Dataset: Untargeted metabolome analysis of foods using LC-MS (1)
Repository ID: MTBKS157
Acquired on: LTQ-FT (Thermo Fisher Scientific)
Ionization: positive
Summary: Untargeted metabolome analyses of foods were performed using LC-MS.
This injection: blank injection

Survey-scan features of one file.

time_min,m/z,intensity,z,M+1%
83.15,394.584,2.2e3,-,-
83.19,342.254,5.7e3,-,-
83.19,378.212,4.5e3,-,-
83.19,269.211,2.8e3,-,-
83.19,360.274,2.7e3,-,-
83.19,1380.964,2.4e3,-,-
83.22,281.247,3.1e3,-,-
83.22,360.264,2.7e3,-,-
83.22,422.257,2.4e3,-,-
83.22,347.262,2.1e3,-,-
83.25,332.279,4.8e3,1,30
83.25,613.795,4.1e3,-,-
83.25,552.411,3.1e3,-,-
83.25,957.119,2.6e3,-,-
83.29,329.232,2.6e3,-,-
83.32,249.206,4.2e3,-,-
83.32,345.281,3.9e3,-,-
83.32,198.185,3.0e3,-,-
83.32,323.240,2.8e3,-,-
83.36,313.237,2.7e3,-,-
83.36,357.245,2.7e3,-,-
83.36,472.257,2.4e3,-,-
83.39,342.254,5.0e3,-,-
83.39,378.248,2.8e3,-,-
83.43,283.263,2.7e3,-,-
83.46,360.274,3.8e3,-,-
83.46,399.253,3.4e3,-,-
83.50,395.301,2.5e3,-,-
83.50,920.652,2.3e3,-,-
83.50,408.314,2.1e3,-,-
83.53,281.247,3.1e3,-,-
83.56,422.256,2.6e3,-,-
83.56,394.591,2.2e3,-,-
83.60,347.262,2.3e3,-,-
83.63,345.282,3.4e3,-,-
83.63,690.508,3.0e3,-,-
83.63,454.283,2.7e3,-,-
83.67,413.233,2.4e3,-,-
83.67,325.210,2.2e3,-,-
83.67,1110.673,2.1e3,-,-
